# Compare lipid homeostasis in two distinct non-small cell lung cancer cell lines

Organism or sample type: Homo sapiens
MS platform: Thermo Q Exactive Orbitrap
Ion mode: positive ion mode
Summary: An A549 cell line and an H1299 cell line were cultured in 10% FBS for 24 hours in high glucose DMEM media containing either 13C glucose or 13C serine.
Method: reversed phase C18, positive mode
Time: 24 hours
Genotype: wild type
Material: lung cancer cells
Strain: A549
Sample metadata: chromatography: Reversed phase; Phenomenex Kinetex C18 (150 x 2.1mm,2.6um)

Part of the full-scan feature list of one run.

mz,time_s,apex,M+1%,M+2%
612.6291,856,3.4e5,48,-
652.6213,856,2.5e5,-,-
662.6535,856,2.5e5,-,-
877.7482,856,2.4e5,73,92
604.6027,857,9.4e5,45,83
644.5942,857,9.1e5,36,-
608.6158,857,6.2e5,39,-
646.6010,857,5.5e5,-,-
618.6491,857,5.0e5,41,-
386.2379,857,4.5e5,-,-
656.6346,857,4.4e5,-,-
658.6405,857,4.3e5,43,-
648.6065,857,4.2e5,50,-
614.6366,857,4.2e5,55,106
855.7623,857,4.1e5,-,-
622.6129,857,3.6e5,49,-
654.6273,857,3.6e5,61,-
921.6533,857,3.5e5,-,-
620.6560,857,3.5e5,47,-
610.6228,857,3.4e5,-,-
660.6481,857,3.2e5,-,-
624.6196,857,2.8e5,-,-
945.6998,857,2.7e5,-,-
550.5680,858,4.9e5,-,-
552.5743,858,3.9e5,-,-
540.5339,858,3.8e5,-,-
590.5597,858,3.6e5,57,-
592.5660,858,3.5e5,-,-
558.5941,858,3.3e5,-,-
548.5615,858,3.3e5,-,-
580.5256,858,3.1e5,-,-
556.5874,858,2.9e5,-,-
554.5808,858,2.9e5,-,-
594.5739,858,2.8e5,-,-
588.5530,858,2.8e5,-,-
650.6133,858,2.7e5,-,-
560.6011,858,2.5e5,-,-
546.5542,858,2.5e5,-,-
598.5873,858,2.5e5,-,-
600.5931,858,2.4e5,-,-
628.5522,859,1.5e6,-,-
633.5063,859,5.6e5,40,-
752.6766,859,3.1e5,53,-
850.6660,860,3.1e5,-,-
678.6376,862,8.9e5,57,-
645.5584,862,7.7e5,47,-
660.6694,862,6.0e5,47,84
656.6561,862,4.6e5,49,-
648.6766,862,3.8e5,-,-
707.6768,862,2.4e5,-,-
670.6105,863,3.3e6,49,55
634.6320,863,1.7e6,48,-
632.6252,863,1.7e6,54,-
648.6289,863,1.7e6,45,-
674.6244,863,1.6e6,48,73
682.6521,863,1.5e6,41,62
640.6520,863,1.2e6,55,94
636.6389,863,1.1e6,51,-
680.6442,863,1.1e6,-,-
644.6653,863,1.0e6,39,60
638.6460,863,9.1e5,61,-
650.6358,863,8.3e5,48,88
686.6642,863,6.7e5,42,48
658.6627,863,5.3e5,62,-
654.6491,863,5.2e5,50,-
664.6818,863,3.0e5,-,-
876.6868,863,2.6e5,67,-
802.6329,864,1.3e6,57,47
820.7395,864,8.8e5,-,-
824.6147,864,4.1e5,66,42
806.6457,864,3.6e5,-,-
807.6494,864,3.5e5,57,-
322.3035,864,3.2e5,-,-
814.7110,864,3.0e5,-,-
356.3550,864,2.9e5,-,-
622.5372,865,1.4e6,37,-
341.3046,865,1.3e6,27,-
632.5711,865,1.3e6,53,94
630.5644,865,1.1e6,-,-
344.3148,865,1.1e6,26,-
582.5446,865,9.4e5,41,-
636.5844,865,8.5e5,53,72
617.5818,865,8.3e5,52,43
316.2835,865,8.1e5,20,-
592.5783,865,8.0e5,49,93
627.6154,865,7.5e5,62,97
631.5677,865,7.5e5,-,-
642.6040,865,7.1e5,44,-
629.5566,865,6.9e5,-,-
640.5971,865,6.8e5,66,-
590.5720,865,6.4e5,-,-
625.6082,865,6.0e5,61,-
596.5917,865,5.1e5,49,-
836.6959,865,4.4e5,-,-
591.5750,865,4.4e5,-,-
584.5513,865,4.0e5,52,-
326.3171,865,3.9e5,-,-
324.3103,865,3.8e5,-,-
328.3237,865,3.8e5,-,-
623.6010,865,3.7e5,-,-
